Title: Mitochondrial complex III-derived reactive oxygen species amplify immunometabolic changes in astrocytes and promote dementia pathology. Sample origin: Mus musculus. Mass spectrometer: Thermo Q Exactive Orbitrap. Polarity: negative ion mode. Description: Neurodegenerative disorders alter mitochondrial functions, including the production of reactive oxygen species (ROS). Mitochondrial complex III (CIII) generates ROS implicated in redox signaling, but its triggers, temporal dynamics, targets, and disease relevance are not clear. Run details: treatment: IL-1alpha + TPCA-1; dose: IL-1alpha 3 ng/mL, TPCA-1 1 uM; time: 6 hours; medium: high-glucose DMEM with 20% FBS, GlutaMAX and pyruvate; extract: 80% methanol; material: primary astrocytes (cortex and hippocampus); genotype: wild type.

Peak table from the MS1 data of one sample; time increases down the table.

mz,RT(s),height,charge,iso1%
456.847,851,4.1e4,-,-
330.901,851,3.9e4,-,-
296.869,851,3.9e4,-,-
472.963,851,3.7e4,-,-
332.890,851,3.5e4,-,-
408.891,851,2.7e4,-,-
289.068,852,3.5e5,1,11
261.073,852,1.3e5,-,-
271.057,852,9.5e4,-,-
387.045,852,7.6e4,-,-
276.895,852,5.8e4,-,-
396.895,852,4.9e4,-,-
271.930,852,3.0e4,-,-
298.931,853,9.7e4,-,-
260.963,853,5.6e4,-,-
280.909,853,5.2e4,-,-
298.919,853,5.1e4,-,-
283.028,853,4.2e4,-,-
238.910,853,3.5e4,-,-
159.965,853,3.1e4,-,-
535.084,855,1.2e5,2,38
229.046,855,5.3e4,-,-
114.936,855,3.9e4,-,-
352.968,856,2.4e5,-,-
247.057,856,1.7e5,-,-
322.929,856,1.3e5,-,-
186.965,856,1.1e5,-,-
457.050,856,7.3e4,-,-
384.886,856,5.9e4,-,-
263.958,856,5.0e4,-,-
139.040,856,4.9e4,-,-
166.966,856,4.9e4,-,-
362.929,856,2.6e4,-,-
316.890,856,2.6e4,-,-
228.921,857,6.2e4,-,-
387.034,857,5.1e4,-,-
156.936,857,4.2e4,-,-
128.031,857,2.7e4,-,-
286.934,858,5.7e4,-,-
166.969,858,5.5e4,-,-
384.911,858,4.9e4,-,-
210.972,858,3.8e4,-,-
188.957,858,3.6e4,-,-
245.951,858,3.1e4,-,-
246.949,858,2.8e4,-,-
148.964,860,2.0e5,-,-
246.941,860,1.2e5,-,-
138.980,860,6.8e4,-,-
624.888,860,6.5e4,-,-
135.031,860,5.2e4,-,-
131.071,860,4.6e4,-,-
264.955,860,4.5e4,-,-
301.451,860,4.2e4,-,-
288.949,860,3.1e4,-,-
171.041,860,3.0e4,-,-
232.893,860,2.6e4,-,-
314.895,861,2.1e5,-,-
394.924,861,1.4e5,-,-
336.877,861,7.4e4,-,-
376.913,861,5.5e4,-,-
198.908,861,5.0e4,-,-
178.922,862,8.8e4,-,-
246.932,862,8.7e4,-,-
286.924,862,8.4e4,-,-
101.061,862,5.3e4,-,-
256.970,862,4.2e4,-,-
178.930,862,3.2e4,-,-
324.909,864,2.0e5,-,-
267.900,864,5.8e4,-,-
586.933,864,5.0e4,-,-
412.861,864,4.6e4,-,-
96.956,864,4.2e4,-,-
128.040,864,3.2e4,-,-
155.021,864,2.9e4,-,-
128.018,864,2.7e4,-,-
602.905,865,2.2e5,1,21
342.920,865,8.2e4,-,-
156.998,865,6.1e4,-,-
504.944,865,5.8e4,-,-
722.861,865,5.1e4,-,-
270.948,865,4.3e4,-,-
187.025,865,4.1e4,-,-
218.914,865,3.6e4,-,-
274.964,865,3.4e4,-,-
344.877,865,2.8e4,-,-
402.994,866,3.9e5,1,11
300.950,866,1.5e5,-,-
442.017,866,1.2e5,-,-
264.928,866,1.1e5,-,-
154.051,866,6.5e4,-,-
391.021,866,5.9e4,-,-
386.095,866,5.7e4,-,-
240.977,866,5.2e4,-,-
275.017,866,5.1e4,-,-
194.998,866,5.0e4,-,-
79.957,866,4.5e4,-,-
165.067,866,4.3e4,-,-
194.912,866,4.2e4,-,-
114.936,866,4.0e4,-,-
820.825,866,3.4e4,-,-
96.985,866,2.9e4,-,-
200.056,866,2.5e4,-,-
252.960,867,2.2e5,-,-
700.880,867,1.6e5,1,28
580.929,867,5.3e4,-,-
306.899,867,4.5e4,-,-
370.969,867,3.6e4,-,-
316.871,867,3.6e4,-,-
176.917,869,3.9e5,-,-
314.876,869,2.2e5,-,-
87.020,869,1.7e5,-,-
282.971,869,1.5e5,2,22
232.883,869,1.0e5,-,-
269.950,869,9.2e4,-,-
276.842,869,9.1e4,-,-
314.864,869,7.7e4,-,-
299.955,869,4.5e4,-,-
412.840,869,4.3e4,-,-
273.002,869,3.7e4,-,-
236.884,869,3.6e4,-,-
338.854,869,3.5e4,-,-
178.912,869,3.5e4,-,-
292.895,869,3.2e4,-,-
110.036,869,3.0e4,-,-
151.061,869,2.7e4,-,-
218.905,870,1.7e5,-,-
97.959,870,1.5e5,-,-
254.894,870,1.2e5,-,-
259.839,870,8.0e4,-,-
198.927,870,6.8e4,-,-
178.963,870,6.2e4,-,-
352.832,870,4.1e4,-,-
798.851,870,4.0e4,-,-
238.972,870,3.4e4,-,-
176.035,870,3.3e4,-,-
150.019,870,3.1e4,-,-
197.922,870,3.1e4,-,-
133.041,870,2.9e4,-,-
276.918,870,2.9e4,-,-
162.031,870,2.7e4,-,-
374.853,870,2.6e4,-,-
144.038,870,2.5e4,-,-
336.858,871,2.0e5,-,-
314.885,871,8.9e4,-,-
334.870,871,5.6e4,-,-
414.837,871,4.6e4,-,-
143.046,871,3.8e4,-,-
115.051,871,3.8e4,-,-
180.067,871,3.6e4,-,-
217.908,871,3.3e4,-,-
154.919,871,2.7e4,-,-
178.950,872,8.7e4,-,-
412.850,872,6.2e4,-,-
276.927,872,5.5e4,-,-
197.885,872,5.2e4,-,-
238.891,872,3.7e4,-,-
456.806,872,3.2e4,-,-
155.071,872,2.9e4,-,-
118.942,874,1.1e5,-,-
336.868,874,9.3e4,-,-
177.078,874,4.5e4,-,-
579.943,874,4.2e4,-,-
194.891,874,3.5e4,-,-
294.862,874,3.1e4,-,-
368.968,874,3.0e4,-,-
252.915,875,1.4e5,-,-
94.981,875,1.0e5,-,-
218.944,875,8.3e4,-,-
175.937,875,5.9e4,-,-
96.963,875,5.8e4,-,-
260.953,875,3.1e4,-,-
254.904,876,3.6e5,-,-
272.914,876,1.5e5,-,-
236.893,876,5.6e4,-,-
298.953,876,3.6e4,-,-
141.056,876,3.0e4,-,-
354.061,876,2.8e4,-,-
148.040,876,2.5e4,-,-
269.458,878,5.2e4,-,-
404.043,878,4.7e4,-,-
434.842,878,3.8e4,-,-
196.941,878,3.5e4,-,-
116.043,878,2.7e4,-,-
112.052,878,2.6e4,-,-
298.909,878,2.6e4,-,-
230.997,878,2.5e4,-,-
200.986,879,2.4e5,-,-
270.925,879,1.5e5,-,-
336.877,879,8.1e4,-,-
274.872,879,8.0e4,-,-
359.002,879,5.8e4,-,-
272.883,879,3.1e4,-,-
252.468,879,3.0e4,-,-
128.040,879,2.9e4,-,-
256.900,879,2.7e4,-,-
292.914,879,2.6e4,-,-
288.987,880,3.9e5,1,7
251.469,880,2.9e5,2,17
300.458,880,1.5e5,2,25
402.010,880,1.4e5,-,-
